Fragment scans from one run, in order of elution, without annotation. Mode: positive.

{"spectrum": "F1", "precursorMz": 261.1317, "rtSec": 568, "mz": [261.130,259.283,259.119,258.274,246.015,242.144,240.879,238.138,237.165,231.159,220.935,197.801,188.127,180.941,178.973,121.148,119.054], "intensity": [100,3,9,4,5,4,4,5,4,3,4,4,4,4,4,4,4]}

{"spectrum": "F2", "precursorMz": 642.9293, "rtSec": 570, "mz": [642.923,641.394,641.293,640.939,640.607,640.418,639.957,639.640,639.402,611.893,588.392,580.295,577.393,514.169,506.875,496.284,494.556,442.868,430.910,424.892,404.915,374.887,362.930,331.931,327.097,304.152,288.915,276.150,244.922,243.152,242.916,234.150,226.952,187.108,167.033,95.082], "intensity": [100,15,15,18,16,33,28,15,20,16,15,16,17,13,13,22,16,22,18,18,13,13,13,18,14,15,17,16,16,18,14,16,39,13,21,16]}

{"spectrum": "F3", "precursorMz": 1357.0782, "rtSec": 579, "mz": [1132.252,1021.522,914.751,913.716,912.712,911.857,911.710,909.434,886.259,884.329,632.991,537.910,490.378,469.357,468.355,467.350,451.343,450.714,450.340,449.339,428.353,427.361,417.170,409.340,328.264,327.270,311.096,297.230,295.242,226.951,216.183,205.192,203.146,187.144,151.171,65.967], "intensity": [3,3,6,15,23,3,55,4,3,3,3,3,3,12,32,100,4,3,16,45,4,3,3,12,3,3,4,4,3,6,3,3,4,3,4,4]}

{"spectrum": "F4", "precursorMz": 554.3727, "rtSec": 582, "mz": [554.368,552.621,552.399,552.348,551.885,551.628,551.353,549.603,543.860,542.394,518.318,512.127,508.549,508.263,489.112,481.911,421.223,418.947,415.888,352.801,336.752,329.161,314.315,298.925,294.932,286.891,272.950,257.059,210.115,202.990], "intensity": [100,7,10,8,13,12,31,8,8,8,8,10,6,11,8,9,8,8,8,9,9,12,11,8,8,9,11,8,10,8]}

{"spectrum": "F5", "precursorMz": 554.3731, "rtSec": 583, "mz": [554.372,552.360,551.887,551.643,551.593,551.350,551.219,543.390,542.914,511.333,489.434,486.857,419.913,417.244,352.895,336.248,293.224,285.000,282.924,282.901,265.962,257.047,245.142,227.101,226.942,218.918,158.957,145.079,131.081], "intensity": [100,8,8,15,7,12,10,7,7,10,8,7,7,8,6,7,10,6,7,7,9,8,8,6,9,7,7,9,8]}

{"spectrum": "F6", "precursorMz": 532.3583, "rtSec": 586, "mz": [532.358,530.526,530.377,529.812,529.389,529.372,529.311,529.257,521.864,521.361,510.821,471.799,453.786,452.863,445.746,430.906,408.818,396.243,395.730,395.238,379.926,369.045,363.173,360.050,254.136,226.949,203.166,203.107,200.951,188.106,172.112], "intensity": [100,30,7,5,4,6,3,4,9,5,3,6,4,4,4,4,4,6,5,3,4,4,4,3,5,8,5,4,4,4,4]}

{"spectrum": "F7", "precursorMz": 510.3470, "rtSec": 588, "mz": [510.343,508.807,508.583,507.875,507.781,507.368,499.847,499.352,474.293,470.318,467.878,464.520,453.777,442.944,442.863,439.145,417.240,378.213,376.814,373.187,368.194,346.795,295.858,284.246,279.092,278.902,260.194,254.282,253.293,242.285,238.913,227.144,184.888,175.068,167.097,164.075], "intensity": [61,8,100,19,8,9,20,7,12,8,8,14,8,7,7,8,7,7,8,8,10,11,7,8,8,7,7,7,7,7,8,8,10,8,8,9]}

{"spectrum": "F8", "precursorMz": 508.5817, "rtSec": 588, "mz": [508.585,506.473,505.300,505.264,505.210,504.562,499.847,433.288,427.355,410.236,397.230,372.825,372.299,354.862,333.057,327.339,308.906,306.901,301.227,284.296,256.257,240.241,238.111,232.126,226.955,205.152,202.136,177.091,174.103,165.098,163.077,161.063], "intensity": [100,7,6,14,7,7,7,7,6,8,6,6,6,6,7,7,7,6,7,5,6,6,7,8,9,7,7,7,7,9,7,7]}

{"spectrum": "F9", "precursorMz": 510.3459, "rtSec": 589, "mz": [510.338,508.574,507.872,507.813,507.333,499.842,499.357,492.553,478.820,471.959,445.066,439.340,434.800,432.844,428.379,428.350,398.199,395.155,388.818,373.717,349.278,336.264,327.101,321.934,308.889,284.289,277.325,276.160,271.313,270.274,261.129,257.303,256.260,254.155,215.146,152.946], "intensity": [83,100,7,9,14,10,8,9,9,11,7,8,8,7,10,9,10,8,7,9,8,14,11,8,12,9,11,9,10,7,10,8,9,8,9,9]}

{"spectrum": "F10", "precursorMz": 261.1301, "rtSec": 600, "mz": [261.132,259.298,259.163,259.115,259.092,258.284,243.894,243.094,242.771,188.981,180.094,176.980,162.973], "intensity": [100,3,2,4,3,2,2,2,4,2,3,2,3]}

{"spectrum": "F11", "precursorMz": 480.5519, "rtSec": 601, "mz": [480.549,478.742,478.555,478.521,477.784,477.406,477.257,475.520,466.398,461.289,448.280,417.227,415.278,414.869,413.266,402.205,400.251,397.271,374.841,325.109,313.308,293.129,273.145,267.129,256.307,242.293,226.950,195.106,174.960,158.973,129.997], "intensity": [100,3,5,4,3,3,2,3,3,4,3,3,2,2,3,3,3,3,2,3,3,3,3,3,3,4,6,3,2,4,4]}

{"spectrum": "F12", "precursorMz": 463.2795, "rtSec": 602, "mz": [463.281,461.264,461.011,401.798,400.218,397.231,393.210,362.188,329.257,327.936,308.884,268.136,242.290,238.077,226.955,223.020,184.112,166.059,158.963], "intensity": [100,65,56,48,60,52,51,63,52,59,57,46,51,48,43,52,43,44,48]}

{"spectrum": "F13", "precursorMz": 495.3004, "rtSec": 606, "mz": [495.300,493.539,492.552,485.366,476.519,469.713,456.071,450.317,448.309,427.272,424.979,424.901,414.261,407.262,406.142,383.838,383.258,373.844,366.999,363.290,362.935,359.960,310.152,306.130,294.952,270.317,268.304,258.786,256.279,226.950,172.118,158.962], "intensity": [100,4,4,2,2,2,3,2,2,2,2,2,2,2,2,2,2,2,2,2,4,2,2,2,2,3,3,2,2,8,2,4]}

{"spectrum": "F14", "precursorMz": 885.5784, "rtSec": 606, "mz": [885.570,660.679,556.387,555.411,549.367,514.309,513.312,497.303,496.575,496.300,496.120,495.565,495.299,494.566,477.767,447.900,430.922,424.840,418.777,414.267,413.268,387.195,378.232,371.147,362.932,320.871,302.142,301.145,281.173,264.061,263.124,226.952,190.090,165.135,159.116,158.962], "intensity": [5,3,3,3,3,3,4,7,4,41,3,19,100,32,4,3,4,4,3,9,42,3,4,3,5,5,3,6,3,4,3,7,3,4,4,5]}

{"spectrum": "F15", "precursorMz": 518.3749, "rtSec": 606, "mz": [518.376,516.510,516.371,493.256,485.292,474.324,473.324,461.737,452.379,451.376,419.201,417.253,397.731,386.945,362.198,361.193,353.139,336.716,335.111,320.863,319.135,317.894,306.137,305.163,305.124,295.944,273.122,270.320,249.069,226.952,201.163,191.068,177.109,173.041,171.010,127.117], "intensity": [46,17,19,17,24,14,50,20,16,29,19,16,20,18,32,100,19,21,17,17,20,19,17,21,33,19,16,17,36,33,22,21,16,19,21,25]}

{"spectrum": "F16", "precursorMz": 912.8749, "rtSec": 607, "mz": [847.700,744.400,720.591,580.962,578.848,576.691,574.804,524.602,524.346,523.601,522.596,505.863,498.912,495.570,495.303,494.570,466.540,461.382,441.231,427.342,413.277,371.097,369.210,369.183,364.962,356.915,352.899,320.151,303.899,258.902,253.870,243.792,243.227,231.166,226.948,158.965], "intensity": [4,4,4,4,4,4,4,12,8,23,100,4,4,4,7,4,5,4,4,4,4,4,4,4,4,4,4,4,4,4,5,4,6,5,6,6]}

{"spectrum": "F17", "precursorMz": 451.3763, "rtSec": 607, "mz": [451.374,449.280,449.193,448.270,436.432,414.316,414.272,414.186,413.441,413.336,413.262,391.199,371.164,361.138,334.812,317.896,271.128,270.323,256.262,247.826,228.227,183.866,149.134,145.067], "intensity": [100,5,6,6,7,7,12,7,8,7,56,6,8,7,6,6,9,7,6,6,11,6,6,7]}

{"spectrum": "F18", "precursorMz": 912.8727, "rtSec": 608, "mz": [910.680,909.642,904.570,810.256,703.451,702.918,693.976,636.871,601.493,566.880,529.068,525.611,523.594,522.951,522.594,520.573,505.342,496.566,494.550,493.860,480.539,472.897,464.867,454.783,440.800,440.295,440.161,430.918,416.320,415.329,288.931,232.893,227.950,226.950,200.951,158.965], "intensity": [6,10,6,9,6,7,6,11,6,7,6,11,39,10,100,7,7,6,8,6,7,7,7,7,7,8,6,10,6,8,9,7,6,14,7,28]}

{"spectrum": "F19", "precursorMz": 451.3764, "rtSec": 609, "mz": [451.373,449.757,449.281,448.311,447.443,422.940,421.231,414.348,414.262,413.264,408.844,408.329,403.921,389.083,387.894,387.162,385.180,382.835,339.845,339.349,338.906,337.837,317.899,284.150,266.046,256.271,228.226,206.993,190.122,177.106,166.089,157.047,156.067,137.128,135.076,131.078], "intensity": [100,3,3,3,3,2,3,2,6,20,3,3,3,3,3,3,3,2,3,2,3,3,3,2,3,3,3,2,3,3,2,3,2,2,2,3]}

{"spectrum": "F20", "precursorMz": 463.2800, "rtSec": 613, "mz": [461.374,461.296,461.224,460.276,459.486,446.818,441.165,428.721,428.355,422.329,398.903,390.221,288.138,226.950,197.127,191.110,165.091], "intensity": [60,74,81,84,66,66,76,83,66,83,71,100,69,91,98,74,79]}

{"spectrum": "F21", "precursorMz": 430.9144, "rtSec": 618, "mz": [429.353,429.316,429.290,429.236,429.167,428.775,428.288,409.345,398.239,391.291,387.333,383.145,371.347,365.110,362.922,358.975,311.303,295.944,295.030,287.122,253.943,252.877,250.888,227.951,226.952,202.246,184.885,160.972,160.125,158.964,133.088,131.086,130.993,127.149,127.012,110.010], "intensity": [3,12,10,5,3,3,13,3,3,3,3,3,3,3,5,3,6,3,4,3,3,3,3,3,100,3,3,3,3,18,4,3,3,3,3,3]}

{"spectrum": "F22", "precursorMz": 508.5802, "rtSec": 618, "mz": [508.580,506.562,506.239,489.295,475.299,460.238,453.775,449.800,442.856,442.810,441.291,437.233,437.186,380.710,376.895,376.728,374.880,371.186,346.799,331.166,314.973,292.962,286.805,284.298,274.802,257.258,256.260,252.872,243.118,242.289,234.909,226.953,209.151,158.961,128.960,112.046], "intensity": [100,4,6,8,7,6,6,5,8,6,6,5,5,7,5,6,6,7,6,6,5,8,10,6,5,6,7,6,6,8,5,5,7,6,5,5]}

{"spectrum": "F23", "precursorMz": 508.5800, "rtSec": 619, "mz": [508.581,506.158,494.007,492.551,482.783,474.821,464.894,464.551,463.372,456.870,442.784,442.156,441.306,437.240,417.418,413.256,411.272,396.798,373.840,371.320,371.170,347.161,311.176,308.902,299.929,270.323,257.265,256.265,244.928,233.158,226.944,212.265,199.088,197.983,195.064,154.060], "intensity": [100,4,7,5,5,5,5,6,5,5,4,6,6,5,5,5,5,5,5,4,5,5,4,5,7,5,5,10,6,7,5,4,4,5,5,5]}

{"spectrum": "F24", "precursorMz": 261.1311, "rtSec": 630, "mz": [261.131,259.281,259.207,259.135,259.116,259.075,259.016,258.280,219.945,219.098,215.054,195.136,193.012,190.977,187.034,182.990,177.053,136.015,107.967,74.873], "intensity": [100,2,3,3,2,5,2,4,2,2,2,2,2,2,2,2,2,2,2,3]}

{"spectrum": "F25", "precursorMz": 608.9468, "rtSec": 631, "mz": [606.518,600.947,583.876,575.299,574.856,573.840,564.741,542.780,540.884,521.773,480.890,442.875,440.157,408.918,404.928,399.773,359.265,339.145,336.926,336.230,330.232,321.112,315.955,306.886,283.273,282.323,270.978,253.879,252.957,252.868,231.186,227.952,200.953,158.968,129.988,123.099], "intensity": [53,52,64,73,65,65,52,49,57,53,57,48,60,52,53,67,75,60,59,64,55,51,59,56,48,52,47,64,64,56,51,76,100,47,68,55]}

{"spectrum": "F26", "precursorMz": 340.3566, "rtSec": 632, "mz": [340.356,338.339,321.315,320.205,270.979,210.997,205.046,160.009,142.939,133.987], "intensity": [100,10,4,5,5,6,5,5,6,8]}

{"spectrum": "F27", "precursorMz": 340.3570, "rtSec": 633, "mz": [340.357,338.352,321.313,303.303,270.979,263.134,233.231,201.056,184.892,184.207,107.082], "intensity": [100,5,5,8,7,8,5,5,7,6,6]}

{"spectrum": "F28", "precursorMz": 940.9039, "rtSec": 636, "mz": [938.756,937.741,937.666,876.808,847.710,777.859,727.434,700.720,634.875,592.803,531.759,525.367,524.600,523.599,523.282,522.598,520.479,519.471,498.905,494.591,461.292,458.844,442.310,441.301,438.509,431.916,409.256,401.929,364.938,362.929,337.176,228.961,226.951,158.967], "intensity": [3,3,4,4,4,4,4,4,12,4,4,5,12,39,3,100,4,4,5,4,5,6,5,6,4,5,4,4,4,10,4,4,24,4]}

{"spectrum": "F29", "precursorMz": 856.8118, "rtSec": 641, "mz": [443.305,442.300,441.297,439.502,438.502,315.160,226.950,171.002], "intensity": [3,34,100,5,13,2,3,2]}

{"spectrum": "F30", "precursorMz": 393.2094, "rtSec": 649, "mz": [393.209,391.260,391.202,390.300,390.205,385.967,362.192,352.815,346.813,329.264,323.074,323.010,279.724,265.966,257.054,226.950,192.985,180.899,164.989,158.964,158.023,149.023], "intensity": [100,10,8,7,9,8,10,9,7,7,8,7,7,7,7,14,8,8,8,8,12,17]}

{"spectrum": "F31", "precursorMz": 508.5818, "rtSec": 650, "mz": [508.579,506.576,506.532,505.514,505.352,469.213,466.354,442.296,441.298,441.152,440.952,395.218,374.879,374.082,372.214,372.172,371.159,370.905,370.775,370.304,341.867,302.177,295.156,271.335,265.972,256.300,256.259,239.941,239.146,239.125,227.119,221.136,213.205,191.922,184.887,127.045], "intensity": [100,9,5,4,4,5,4,8,15,4,4,4,4,4,5,4,5,5,5,4,4,4,4,4,6,8,4,5,4,4,4,3,4,4,4,5]}

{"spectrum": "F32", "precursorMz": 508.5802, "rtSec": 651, "mz": [508.581,506.567,506.470,505.545,505.335,493.543,453.786,447.921,444.142,442.306,441.349,441.296,441.260,437.240,424.191,421.217,418.232,414.784,375.963,373.172,371.163,359.212,315.315,315.131,307.899,295.157,279.184,270.323,256.260,252.868,226.954,156.929], "intensity": [100,7,5,5,4,5,4,6,5,6,6,18,6,5,9,5,5,5,6,5,15,5,6,6,5,6,5,6,8,6,9,6]}

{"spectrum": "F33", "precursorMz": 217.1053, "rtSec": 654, "mz": [217.104,215.120,172.115,159.149,92.128,76.080], "intensity": [100,5,8,8,9,6]}

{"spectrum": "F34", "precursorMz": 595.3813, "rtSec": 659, "mz": [595.381,593.855,593.340,592.362,592.246,591.858,562.364,550.549,526.321,526.289,525.288,520.606,505.298,504.913,478.262,473.323,472.901,462.053,431.920,430.914,392.926,392.870,388.857,362.918,347.810,341.205,311.277,294.927,284.299,282.325,270.981,242.935,226.955,200.063,184.889,158.965], "intensity": [100,8,7,8,7,7,8,8,10,10,23,7,9,8,10,10,8,9,8,25,8,8,23,12,8,7,10,13,7,8,7,8,39,8,16,25]}

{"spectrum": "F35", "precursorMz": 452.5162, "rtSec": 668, "mz": [452.516,450.465,413.273,386.280,385.183,371.167,277.097,276.015,270.317,230.090,202.869,184.888,178.006,158.963], "intensity": [100,23,19,25,21,24,20,22,26,23,17,24,20,21]}

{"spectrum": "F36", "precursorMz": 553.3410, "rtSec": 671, "mz": [553.346,551.822,551.634,551.352,550.628,499.282,498.281,497.278,486.367,485.358,455.313,441.215], "intensity": [7,2,5,13,11,7,32,100,3,2,3,4]}

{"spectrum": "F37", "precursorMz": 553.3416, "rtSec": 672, "mz": [551.830,551.629,551.353,550.625,550.361,540.900,538.300,515.289,509.293,508.539,507.332,499.284,498.282,497.278,488.788,487.974,483.014,473.378,466.518,453.168,448.679,442.219,441.210,440.985,425.200,418.920,418.863,385.164,366.290,293.964,284.907,276.153,228.230,226.949,167.177,120.990], "intensity": [3,12,21,20,3,3,4,4,4,4,3,7,49,100,4,3,3,3,4,3,3,5,14,3,3,3,3,5,3,4,3,3,3,4,3,3]}

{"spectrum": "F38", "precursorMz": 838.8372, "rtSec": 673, "mz": [835.568,835.464,771.847,771.482,770.842,767.850,711.133,706.634,702.855,702.271,664.413,660.289,634.875,570.883,566.889,537.919,498.898,490.871,469.359,456.844,442.884,438.506,431.916,430.910,406.948,396.271,394.352,363.928,362.924,362.233,320.863,311.250,300.197,265.960,226.951,158.964], "intensity": [10,11,8,21,16,9,10,12,22,9,11,9,22,9,50,9,20,9,9,9,9,10,8,23,8,9,8,8,26,8,8,11,11,18,100,17]}

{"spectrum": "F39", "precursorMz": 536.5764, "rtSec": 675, "mz": [536.578,534.834,534.566,534.442,534.341,533.572,533.417,533.338,532.852,532.792,499.281,492.550,481.292,471.798,470.324,469.322,465.224,455.315,453.790,416.190,404.927,401.941,376.847,336.833,303.097,284.336,283.206,266.956,265.963,254.288,243.940,232.125,226.949,175.094,158.967,125.132], "intensity": [100,13,13,14,9,10,10,10,9,9,9,11,9,9,10,30,8,9,15,9,11,15,12,8,11,9,9,10,46,10,8,8,50,9,18,10]}

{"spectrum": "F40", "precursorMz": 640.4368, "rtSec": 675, "mz": [640.438,638.684,638.304,637.615,637.383,637.344,629.959,623.393,598.277,571.463,521.587,520.578,507.147,482.528,474.903,472.901,465.508,425.233,421.293,404.891,372.163,362.943,352.880,338.343,311.267,300.960,298.864,283.264,282.309,271.135,243.941,226.948,219.098,177.114,150.130,108.083], "intensity": [100,21,21,13,14,16,17,18,13,17,13,16,14,13,15,14,14,14,13,15,17,14,16,17,14,13,13,13,14,15,16,61,15,16,20,14]}

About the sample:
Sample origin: Cyanobacteria
Instrument: maXis
Preparation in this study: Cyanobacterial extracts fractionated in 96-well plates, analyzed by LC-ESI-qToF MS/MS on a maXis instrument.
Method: LC-ESI-qToF MS/MS, maXis
Data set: Cyanobacteria
MassIVE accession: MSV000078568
